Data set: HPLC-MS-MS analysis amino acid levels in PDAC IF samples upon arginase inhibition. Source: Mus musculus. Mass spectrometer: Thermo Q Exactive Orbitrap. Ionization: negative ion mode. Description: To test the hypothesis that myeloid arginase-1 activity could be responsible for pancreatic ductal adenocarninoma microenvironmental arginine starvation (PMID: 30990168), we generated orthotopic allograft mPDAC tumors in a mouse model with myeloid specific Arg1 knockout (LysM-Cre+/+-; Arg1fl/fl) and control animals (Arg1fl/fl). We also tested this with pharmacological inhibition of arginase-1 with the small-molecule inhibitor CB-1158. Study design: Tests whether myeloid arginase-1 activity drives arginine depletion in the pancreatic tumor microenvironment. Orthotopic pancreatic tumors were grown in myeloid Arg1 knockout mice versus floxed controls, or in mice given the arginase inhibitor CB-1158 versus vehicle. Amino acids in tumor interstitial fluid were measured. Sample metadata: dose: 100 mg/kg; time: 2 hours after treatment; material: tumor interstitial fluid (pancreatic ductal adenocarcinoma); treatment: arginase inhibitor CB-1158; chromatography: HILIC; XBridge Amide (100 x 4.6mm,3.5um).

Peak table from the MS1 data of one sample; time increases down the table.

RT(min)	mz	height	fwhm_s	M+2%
12.15	371.1052	2.7e4	31	-
12.15	306.1811	2.5e4	25	-
12.15	255.1076	2.3e4	37	-
12.18	138.1384	1.5e5	22	-
12.18	145.1037	7.6e4	25	-
12.18	219.0890	6.8e4	31	-
12.18	147.1025	3.5e4	32	-
12.18	209.0812	3.1e4	25	-
12.18	119.0394	2.8e4	12	-
12.18	322.1551	2.6e4	19	-
12.18	145.0358	2.6e4	22	-
12.18	269.2486	2.5e4	82	-
12.18	183.1212	2.4e4	34	-
12.18	303.0876	2.2e4	34	-
12.18	148.0334	1.9e4	56	-
12.20	281.0897	7.2e4	34	-
12.20	241.0861	5.6e4	25	-
12.20	203.0567	3.5e4	38	-
12.20	89.0353	3.5e4	16	-
12.20	163.0248	3.4e4	53	-
12.23	103.0400	7.3e5	6	-
12.23	182.1094	1.3e5	29	-
12.23	145.0923	7.1e4	24	-
12.23	238.8917	3.1e4	16	-
12.23	153.1176	2.5e4	22	-
12.23	145.2818	1.9e4	15	-
12.25	235.1155	4.9e4	33	-
12.25	138.0759	4.4e4	15	-
12.25	241.0714	3.1e4	39	-
12.25	257.0452	3.1e4	40	-
12.25	165.0891	2.9e4	22	-
12.25	221.0864	2.7e4	26	-
12.25	247.1663	2.3e4	28	-
12.25	161.0933	2.2e4	31	-
12.25	138.1169	2.0e4	7	-
12.25	130.0595	1.9e4	24	-
12.27	152.1092	2.1e5	26	-
12.27	138.1365	9.1e4	12	-
12.27	146.0957	6.7e4	25	-
12.27	265.1157	6.7e4	40	-
12.27	152.1154	5.6e4	32	-
12.27	138.1140	4.8e4	13	-
12.27	125.9001	4.2e4	10	-
12.27	319.0639	4.0e4	25	-
12.27	307.1512	2.9e4	25	-
12.27	121.0140	2.7e4	31	-
12.27	183.1042	2.2e4	22	-
12.30	119.0171	7.1e5	7	-
12.30	159.1140	2.4e5	30	-
12.30	243.0753	1.1e5	33	-
12.30	145.1045	7.7e4	30	-
12.30	153.1190	3.0e4	22	-
12.30	249.1002	2.5e4	30	-
12.30	150.0021	2.2e4	126	-
12.30	130.0918	2.2e4	28	-
12.30	130.0227	2.2e4	210	-
12.30	219.0308	2.2e4	28	-
12.30	133.0191	2.1e4	20	-
12.32	227.1014	1.3e5	33	-
12.37	89.0544	5.5e4	46	-
12.37	251.0894	4.9e4	36	-
12.37	271.0815	2.5e4	34	-
12.37	108.0294	1.9e4	15	-
12.40	142.9987	7.4e4	44	-
12.40	138.0370	3.9e4	28	-
12.42	156.9842	2.8e4	46	-
12.42	371.1053	2.1e4	41	-
12.45	89.0438	6.0e4	114	-
12.45	140.9858	2.3e4	13	-
12.45	301.0518	1.8e4	39	-
12.47	89.0339	4.2e4	13	-
12.52	119.0171	7.2e5	39	-
12.52	98.9719	6.1e5	24	-
12.55	138.0892	9.6e4	24	-
12.60	74.0249	5.3e5	35	-
12.60	88.9362	2.5e4	60	-
12.65	125.9001	5.5e4	27	-
12.65	89.0027	4.7e4	33	-
12.67	89.0149	4.8e4	21	-
12.67	133.0196	1.9e4	27	-
12.72	98.9668	4.2e5	6	-
12.72	119.0728	2.6e4	27	-
12.75	119.0304	2.7e4	26	-
12.75	296.9375	2.1e4	33	-
12.75	96.9601	1.9e4	132	-
12.77	141.0118	6.3e4	56	-
12.77	141.0114	5.7e4	38	-
12.77	121.0140	2.4e4	45	-
12.80	154.9968	1.9e4	18	-
12.85	61.9899	2.0e4	12	-
12.87	98.9718	6.2e5	15	-
12.87	178.9451	7.8e4	41	-
12.87	89.0475	6.1e4	66	-
12.87	236.9161	3.3e4	76	-
12.87	323.1463	3.2e4	21	-
12.87	260.9526	2.2e4	59	-
12.97	125.9000	5.3e4	15	-
12.97	89.0438	4.8e4	62	-
12.97	140.9864	3.1e4	29	-
12.97	119.0726	2.5e4	20	-
12.97	238.9118	2.4e4	33	-
12.97	270.9349	2.1e4	85	-
13.02	89.0339	3.9e4	11	-
13.02	121.0129	2.9e4	80	-
13.05	88.9948	5.4e4	24	-
13.07	101.0244	6.0e5	15	-
13.10	90.0279	6.9e5	30	-
13.10	155.0084	2.0e4	66	-
13.17	119.0307	3.0e4	36	-
13.17	156.9855	2.9e4	23	-
13.20	114.9363	5.3e4	8	-
13.28	103.0400	8.9e5	60	-
13.28	101.0244	6.5e5	27	-
13.28	74.0249	5.1e5	11	-
13.30	89.0546	5.8e4	32	-
13.35	114.9363	5.7e4	9	-
13.35	119.0311	3.0e4	36	-
13.35	61.9866	2.7e4	178	-
13.38	126.0198	2.1e4	60	-
13.40	226.9965	2.7e5	133	-
13.40	135.9453	2.4e4	114	-
13.43	146.9660	1.1e5	103	-
13.43	125.9003	6.1e4	29	-
13.43	114.9363	5.1e4	8	-
13.43	89.0343	5.0e4	20	-
13.45	142.9987	6.3e4	17	-
13.45	89.0153	4.8e4	14	-
13.45	61.0203	3.5e4	9	-
13.53	90.0279	7.1e5	27	-
13.53	119.0172	6.9e5	9	-
13.55	155.0084	2.4e4	23	-
13.55	332.9517	2.3e4	85	-
13.58	142.9987	6.2e4	32	-
13.58	157.0615	2.2e4	24	-
13.58	198.9757	2.0e4	76	-
13.60	141.0118	5.7e4	52	-
13.63	89.0340	5.0e4	14	-
13.71	89.0481	6.0e4	11	-
13.71	140.9863	2.9e4	46	-
13.71	154.9953	2.0e4	27	-
13.71	89.4172	1.8e4	18	-
13.73	119.0307	3.2e4	37	-
13.76	89.0017	6.8e4	35	-
13.83	119.0172	7.0e5	38	-
13.83	75.0089	4.2e5	221	-
13.86	135.0300	3.2e4	39	-
13.96	125.9002	6.2e4	46	-
13.99	90.0279	7.8e5	9	-
13.99	101.0244	7.0e5	27	-
14.01	89.0026	7.1e4	11	-
14.01	89.0152	4.8e4	24	-
14.06	119.0308	3.4e4	36	-
14.09	268.7789	7.3e4	91	-
14.09	142.9986	4.3e4	8	-
14.09	89.0437	4.0e4	45	-
14.11	101.0244	7.0e5	12	-
14.11	114.9363	5.2e4	8	-
14.11	141.0116	4.9e4	67	-
14.11	89.1991	2.5e4	49	-
14.14	121.0313	7.2e4	24	-
14.14	141.0125	5.0e4	33	-
14.14	140.9718	1.9e4	50	-
14.19	89.0016	7.2e4	15	-
14.19	89.0151	4.5e4	15	-
14.19	88.8509	2.1e4	20	-
14.19	89.0371	2.0e4	8	-
14.21	60.0198	3.0e4	20	-
14.26	142.9985	4.2e4	8	-
14.26	61.0200	3.6e4	18	-
14.26	198.9756	2.3e4	9	-
14.29	75.0089	4.7e5	18	-
14.29	126.0198	2.1e4	47	-
14.34	114.9363	5.4e4	29	-
14.34	142.9986	4.1e4	14	-
14.39	89.0022	6.5e4	12	-
14.39	130.0608	3.0e4	33	-
14.41	134.8948	3.5e5	127	-
14.44	89.0542	6.0e4	18	-
14.44	156.9842	2.9e4	91	-
14.44	60.0198	2.8e4	17	-
14.44	155.0084	2.2e4	59	-
14.47	89.0148	5.5e4	27	-
14.49	88.8508	2.2e4	36	-
14.49	114.9205	2.0e4	9	-
14.57	101.0243	7.8e5	23	-
14.59	89.0021	7.6e4	12	-
14.64	90.0279	7.8e5	18	-
14.64	134.8948	3.8e5	6	-
14.64	236.9163	2.0e4	18	-
14.69	61.0203	4.2e4	21	-
14.72	60.0195	2.6e4	15	-
14.74	92.0346	2.1e5	120	-
14.74	89.0478	7.9e4	21	-
14.74	270.7786	7.6e4	21	-
14.74	89.0341	5.2e4	20	-
14.77	75.0089	5.2e5	20	-
14.77	142.9987	3.6e4	18	-
14.79	61.9899	2.9e4	33	-
14.82	101.0243	8.2e5	23	-
14.84	124.0405	4.6e5	109	-
14.84	121.0313	8.7e4	12	-
14.84	146.9660	6.7e4	20	-
14.92	75.0089	5.2e5	6	-
14.94	90.0279	7.9e5	9	-
